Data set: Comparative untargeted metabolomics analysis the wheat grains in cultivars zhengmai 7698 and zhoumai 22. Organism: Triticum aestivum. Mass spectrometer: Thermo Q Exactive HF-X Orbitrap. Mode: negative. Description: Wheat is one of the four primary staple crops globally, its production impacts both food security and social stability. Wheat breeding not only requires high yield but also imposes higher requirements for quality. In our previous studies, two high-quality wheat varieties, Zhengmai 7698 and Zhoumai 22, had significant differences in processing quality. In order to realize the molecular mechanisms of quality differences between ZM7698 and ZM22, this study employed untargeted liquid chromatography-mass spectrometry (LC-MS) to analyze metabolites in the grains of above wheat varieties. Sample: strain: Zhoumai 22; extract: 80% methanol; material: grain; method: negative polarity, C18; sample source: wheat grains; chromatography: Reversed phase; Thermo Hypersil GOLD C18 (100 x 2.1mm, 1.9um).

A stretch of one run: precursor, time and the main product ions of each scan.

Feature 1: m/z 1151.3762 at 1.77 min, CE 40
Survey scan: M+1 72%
109.8502=111 / 216.8413=104 / 216.8640=1000 / 300.9953=276 / 357.9803=124 / 399.2776=128 / 451.8558=146 / 622.9731=160 / 748.0590=171 / 984.8356=164

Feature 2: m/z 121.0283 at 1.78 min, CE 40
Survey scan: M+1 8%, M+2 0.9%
54.2689=44 / 57.0370=38 / 58.8011=62 / 75.2094=49 / 104.0124=53 / 121.0284=1000

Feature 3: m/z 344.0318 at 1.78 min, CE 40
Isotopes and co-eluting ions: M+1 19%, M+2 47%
59.0129=173 / 115.0040=153 / 128.0351=258 / 133.0141=153 / 165.9917=175 / 183.0185=196 / 300.9744=519 / 301.0159=278 / 310.0481=255 / 344.0325=1000

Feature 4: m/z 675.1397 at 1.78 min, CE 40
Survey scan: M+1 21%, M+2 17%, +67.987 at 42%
57.9490=118 / 92.9156=118 / 115.0042=103 / 301.0015=1000 / 314.0803=101

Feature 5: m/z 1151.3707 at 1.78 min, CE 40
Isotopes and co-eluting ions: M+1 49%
158.9901=161 / 300.9966=1000 / 433.8413=188 / 474.3522=168 / 710.3242=294 / 710.4464=195 / 756.6122=166 / 963.6004=214 / 967.1182=191

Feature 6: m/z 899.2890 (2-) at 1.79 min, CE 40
192.0007=157 / 300.9944=1000 / 320.1528=143 / 531.9944=155 / 694.4005=165 / 709.7924=312 / 899.2897=364 / 1318.7601=174 / 1556.7463=154 / 1568.7489=144

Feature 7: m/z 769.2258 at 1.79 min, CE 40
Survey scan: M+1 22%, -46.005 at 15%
129.9634=65 / 214.1421=1000 / 253.1886=70 / 300.9989=292 / 374.8947=67 / 382.1559=68 / 513.5159=77

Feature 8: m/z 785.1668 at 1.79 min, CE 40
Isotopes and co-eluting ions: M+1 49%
95.0719=170 / 96.9594=244 / 120.1346=160 / 170.8967=159 / 195.1047=180 / 300.9975=1000 / 446.1808=175 / 487.6627=195 / 710.7975=204

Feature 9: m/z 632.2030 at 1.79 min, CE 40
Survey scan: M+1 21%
117.9521=140 / 128.0356=441 / 281.8692=136 / 300.9643=515 / 301.0083=1000 / 370.6898=161 / 415.1743=156

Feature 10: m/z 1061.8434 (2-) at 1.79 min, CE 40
193.3299=163 / 253.4051=171 / 300.9781=1000 / 364.2969=168 / 446.9619=164 / 571.3675=173 / 709.8895=256 / 710.0136=277 / 982.9810=164

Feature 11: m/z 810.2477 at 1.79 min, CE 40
83.0592=208 / 89.8613=197 / 221.8481=238 / 300.9241=227 / 300.9881=1000 / 545.0472=205

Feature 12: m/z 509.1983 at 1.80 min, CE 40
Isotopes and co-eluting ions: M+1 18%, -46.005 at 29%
103.9683=323 / 166.9971=393 / 238.1905=362 / 300.9737=992 / 445.1883=1000 / 506.6531=431

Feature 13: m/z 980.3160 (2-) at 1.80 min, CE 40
214.4613=144 / 214.4863=1000 / 275.3287=83 / 300.9973=342 / 304.7806=84 / 319.3967=91 / 975.4095=82 / 1349.9598=89

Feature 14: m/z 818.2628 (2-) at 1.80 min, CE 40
213.2941=92 / 213.3187=1000 / 300.9634=96 / 301.0054=183 / 549.0628=59

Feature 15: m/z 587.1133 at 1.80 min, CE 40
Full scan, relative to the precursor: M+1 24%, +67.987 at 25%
210.9935=501 / 213.2535=491 / 225.9729=458 / 301.0028=876 / 319.0357=504 / 354.7123=456 / 397.4731=461 / 503.1702=1000 / 538.8153=517 / 578.1879=478

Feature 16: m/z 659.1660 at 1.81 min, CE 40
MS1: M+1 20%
72.9926=354 / 87.9128=287 / 115.0030=298 / 133.0146=1000 / 136.9863=777 / 154.9966=504 / 220.1712=968 / 220.1972=601 / 347.9212=320 / 593.2798=317

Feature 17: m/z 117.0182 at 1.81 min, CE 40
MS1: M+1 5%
62.3780=942 / 73.0288=744 / 99.9253=1000

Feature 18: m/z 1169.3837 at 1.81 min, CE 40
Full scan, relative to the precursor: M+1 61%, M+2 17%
184.8337=127 / 215.1297=459 / 215.1557=1000 / 240.7930=142 / 300.9910=463 / 359.3928=138 / 571.7537=142 / 665.2302=193 / 837.0231=133

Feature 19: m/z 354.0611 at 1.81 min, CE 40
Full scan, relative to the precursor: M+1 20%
80.9644=256 / 96.9594=140 / 128.0354=148 / 143.0468=207 / 152.9198=73 / 171.1346=79 / 214.1439=1000 / 225.0201=100 / 301.0060=223 / 354.0616=677

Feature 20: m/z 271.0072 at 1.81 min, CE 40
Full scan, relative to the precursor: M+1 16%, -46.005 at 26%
71.0132=85 / 115.0040=334 / 133.0131=1000 / 179.1821=80 / 193.0614=125 / 213.0008=82

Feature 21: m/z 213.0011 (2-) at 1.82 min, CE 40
78.9587=177 / 87.0076=1000 / 96.9684=612 / 127.0001=316 / 151.0022=150 / 154.9979=188 / 168.9411=184 / 213.0028=144 / 214.9220=788 / 300.9740=147

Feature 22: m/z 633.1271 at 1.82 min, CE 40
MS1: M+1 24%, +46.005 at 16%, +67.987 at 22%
57.4172=82 / 62.4111=160 / 67.5356=80 / 88.1926=75 / 94.6550=99 / 214.7832=1000 / 300.9771=172

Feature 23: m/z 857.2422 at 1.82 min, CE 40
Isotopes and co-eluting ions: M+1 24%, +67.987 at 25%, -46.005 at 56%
112.8443=170 / 216.8534=1000 / 216.8797=434 / 300.9847=443 / 403.4132=178

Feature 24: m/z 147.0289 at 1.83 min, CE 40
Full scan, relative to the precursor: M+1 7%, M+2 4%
63.9955=822 / 73.8842=853 / 76.9691=894 / 95.9016=897 / 107.0266=873 / 115.8673=804 / 115.9094=825 / 121.0253=818 / 121.0478=832 / 133.9048=1000

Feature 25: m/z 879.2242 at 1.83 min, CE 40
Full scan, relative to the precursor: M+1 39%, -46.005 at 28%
87.0079=210 / 87.8818=135 / 159.0255=160 / 300.9705=1000 / 301.0143=802 / 377.3018=160 / 714.3884=143 / 714.5293=531

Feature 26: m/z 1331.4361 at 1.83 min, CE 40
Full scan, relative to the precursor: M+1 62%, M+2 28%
300.9960=1000 / 665.2076=159 / 709.8716=318 / 811.2781=143 / 982.0170=135 / 1155.2603=162

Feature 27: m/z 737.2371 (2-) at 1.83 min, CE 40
111.3821=182 / 136.3120=210 / 216.8991=545 / 216.9252=1000 / 301.0011=423 / 305.6188=212 / 737.2338=824

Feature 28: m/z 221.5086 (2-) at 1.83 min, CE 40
59.0128=532 / 71.0130=532 / 85.0288=807 / 92.9952=1000 / 101.0241=592 / 113.0016=957 / 113.0241=479 / 131.0348=522 / 192.9291=561 / 217.9912=457

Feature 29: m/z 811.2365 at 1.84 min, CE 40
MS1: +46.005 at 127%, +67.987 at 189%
135.1146=725 / 228.9884=611 / 259.7669=541 / 300.9915=1000 / 513.4351=601

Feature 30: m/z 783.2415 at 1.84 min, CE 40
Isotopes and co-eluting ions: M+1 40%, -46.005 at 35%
58.9508=385 / 117.0185=762 / 268.8408=389 / 301.0062=1000 / 540.2255=421 / 602.7639=469

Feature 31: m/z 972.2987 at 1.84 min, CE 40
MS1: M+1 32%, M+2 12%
246.9312=141 / 300.9863=1000 / 322.3773=147 / 380.7228=144 / 385.7002=162 / 437.2483=167 / 638.6331=144 / 709.7932=277 / 742.0953=140 / 838.2194=158

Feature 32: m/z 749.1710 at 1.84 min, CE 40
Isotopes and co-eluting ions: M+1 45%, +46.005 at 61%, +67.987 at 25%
79.0468=377 / 85.0041=417 / 300.9894=1000 / 436.0590=512 / 465.2244=448 / 684.9963=497

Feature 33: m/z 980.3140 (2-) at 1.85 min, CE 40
160.8540=87 / 205.8924=95 / 213.9744=351 / 214.0007=1000 / 300.9924=442 / 324.8224=95 / 929.3402=98 / 1104.4890=116

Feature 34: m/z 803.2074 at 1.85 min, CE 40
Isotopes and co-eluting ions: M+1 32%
95.0014=98 / 137.1721=95 / 300.9896=1000 / 369.7914=85 / 419.6533=92 / 712.6341=287

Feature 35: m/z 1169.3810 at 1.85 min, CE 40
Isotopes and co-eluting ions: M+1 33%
179.1425=390 / 248.8332=378 / 252.2440=335 / 300.9683=651 / 301.0089=1000 / 388.8593=344

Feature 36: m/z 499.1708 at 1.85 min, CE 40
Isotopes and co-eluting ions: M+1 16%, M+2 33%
211.1817=178 / 218.8936=1000 / 229.0539=176 / 445.1874=443 / 464.5049=245

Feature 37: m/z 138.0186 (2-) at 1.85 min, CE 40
57.5962=53 / 60.6936=57 / 62.4548=111 / 135.8012=57 / 145.1555=56 / 145.9692=64 / 170.0062=57 / 213.3963=249 / 213.4217=1000

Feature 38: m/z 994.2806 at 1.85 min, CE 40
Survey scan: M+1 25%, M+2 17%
184.1037=247 / 200.0174=243 / 225.9693=238 / 287.1950=292 / 300.9714=1000 / 301.0153=694 / 704.0924=235 / 709.8916=468 / 954.8669=225

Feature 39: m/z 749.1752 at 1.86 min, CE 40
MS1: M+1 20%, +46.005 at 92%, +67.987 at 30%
94.0933=272 / 275.7209=266 / 300.9370=447 / 300.9949=1000 / 369.1151=265 / 371.2345=290

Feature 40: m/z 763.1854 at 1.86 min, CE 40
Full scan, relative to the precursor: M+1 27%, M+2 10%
78.9580=306 / 96.9590=1000 / 96.9684=400 / 101.8915=52 / 222.7894=62 / 300.9621=128 / 301.0057=348 / 416.2258=67 / 459.6564=71 / 709.8534=160

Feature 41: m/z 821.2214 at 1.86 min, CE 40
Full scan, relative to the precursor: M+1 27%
87.0746=276 / 89.9271=228 / 129.0833=254 / 133.0147=373 / 300.9928=1000 / 355.3740=312 / 594.8763=276

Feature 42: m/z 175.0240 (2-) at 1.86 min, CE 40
73.0282=21 / 87.0075=21 / 115.0027=29 / 117.0182=31 / 118.9651=210 / 146.9602=1000 / 157.0132=22 / 214.0622=44

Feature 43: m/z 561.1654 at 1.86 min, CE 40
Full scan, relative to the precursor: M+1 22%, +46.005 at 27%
78.9584=168 / 96.9591=797 / 96.9687=356 / 112.9653=133 / 121.9263=141 / 127.9136=151 / 217.1831=1000 / 301.0010=305 / 305.2185=152 / 359.2224=161

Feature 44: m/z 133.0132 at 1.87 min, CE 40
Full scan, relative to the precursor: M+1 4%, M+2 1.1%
59.5648=753 / 62.3887=909 / 62.3918=1000 / 66.4812=707 / 71.8357=698 / 81.6961=725 / 85.9894=704 / 88.9951=718 / 91.8645=738

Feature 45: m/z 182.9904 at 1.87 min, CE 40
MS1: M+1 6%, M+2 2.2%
71.0126=361 / 115.0025=1000 / 124.0155=48 / 136.9862=21 / 137.0210=48 / 168.0053=61

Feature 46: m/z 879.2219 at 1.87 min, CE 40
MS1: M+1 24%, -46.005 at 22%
117.8342=129 / 191.2081=119 / 300.9863=1000 / 424.1000=132 / 478.3056=128 / 709.7273=346

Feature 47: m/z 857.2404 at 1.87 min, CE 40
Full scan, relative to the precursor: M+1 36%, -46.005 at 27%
60.3657=145 / 62.3779=285 / 67.9267=138 / 71.4343=171 / 217.5480=1000 / 300.9979=320 / 482.5225=157

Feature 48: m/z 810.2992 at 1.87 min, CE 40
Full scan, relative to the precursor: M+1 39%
71.0363=121 / 113.0721=145 / 174.8549=139 / 184.9759=134 / 217.0329=1000 / 300.9731=216 / 301.0070=225 / 335.8552=183 / 531.7017=135

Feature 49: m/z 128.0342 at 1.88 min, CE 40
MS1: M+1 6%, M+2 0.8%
62.4877=1000 / 62.4908=915 / 79.4977=513 / 95.8630=572 / 102.1590=586 / 103.8156=598 / 123.8722=612

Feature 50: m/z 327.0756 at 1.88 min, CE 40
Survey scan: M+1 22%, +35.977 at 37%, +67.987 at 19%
59.0131=125 / 71.0130=139 / 85.0286=142 / 93.0341=125 / 101.0239=179 / 113.0238=150 / 152.9179=147 / 191.0215=204 / 300.9968=145 / 327.0754=1000

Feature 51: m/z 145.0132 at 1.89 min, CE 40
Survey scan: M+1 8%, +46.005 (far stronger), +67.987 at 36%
51.2827=728 / 62.3824=1000 / 70.9337=727 / 71.5824=895 / 89.1033=737 / 101.9069=789 / 126.7494=742 / 130.6394=773

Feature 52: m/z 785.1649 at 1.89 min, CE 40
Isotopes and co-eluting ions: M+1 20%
84.9248=79 / 121.0309=80 / 136.9403=107 / 212.9496=91 / 215.2437=1000 / 236.7782=75 / 300.9858=261

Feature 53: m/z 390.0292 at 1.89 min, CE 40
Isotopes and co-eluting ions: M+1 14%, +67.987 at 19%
87.0903=123 / 199.9715=134 / 232.0884=121 / 266.8818=122 / 298.0391=264 / 301.0020=229 / 307.2322=119 / 310.0406=267 / 344.0246=1000

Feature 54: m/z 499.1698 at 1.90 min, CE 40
72.9636=78 / 102.8614=78 / 108.9279=85 / 163.1696=75 / 215.0799=1000 / 300.9965=273 / 464.4398=86

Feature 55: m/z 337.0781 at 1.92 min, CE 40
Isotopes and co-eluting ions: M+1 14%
78.9580=62 / 113.0237=62 / 113.9958=62 / 115.0033=82 / 174.0173=148 / 277.0584=69 / 300.9770=132 / 301.0103=75 / 337.0780=1000

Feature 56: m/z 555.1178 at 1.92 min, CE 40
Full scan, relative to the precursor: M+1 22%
87.0084=519 / 162.9687=159 / 181.1250=173 / 213.0039=549 / 215.2334=1000 / 215.2600=781 / 264.0533=167 / 301.0011=494 / 354.7582=159 / 528.5566=169

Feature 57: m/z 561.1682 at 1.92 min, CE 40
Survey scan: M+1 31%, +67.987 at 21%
78.9585=207 / 96.9596=230 / 98.9842=207 / 100.1246=197 / 227.2598=312 / 300.9730=1000 / 301.0156=530 / 343.3867=216 / 485.5263=246

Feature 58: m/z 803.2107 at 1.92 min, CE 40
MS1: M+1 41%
120.1264=295 / 204.0254=298 / 300.9785=1000 / 301.0410=392 / 571.7258=353

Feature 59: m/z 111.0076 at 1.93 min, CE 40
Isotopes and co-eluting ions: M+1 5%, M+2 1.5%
64.7554=427 / 66.0924=397 / 71.1540=403 / 90.5678=439 / 111.0082=1000

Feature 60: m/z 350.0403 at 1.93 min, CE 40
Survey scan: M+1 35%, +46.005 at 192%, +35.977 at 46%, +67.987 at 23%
128.0358=296 / 150.0179=184 / 160.0079=222 / 167.0452=229 / 181.9912=385 / 217.1122=530 / 217.1380=197 / 301.0011=179 / 304.0571=361 / 350.0396=1000
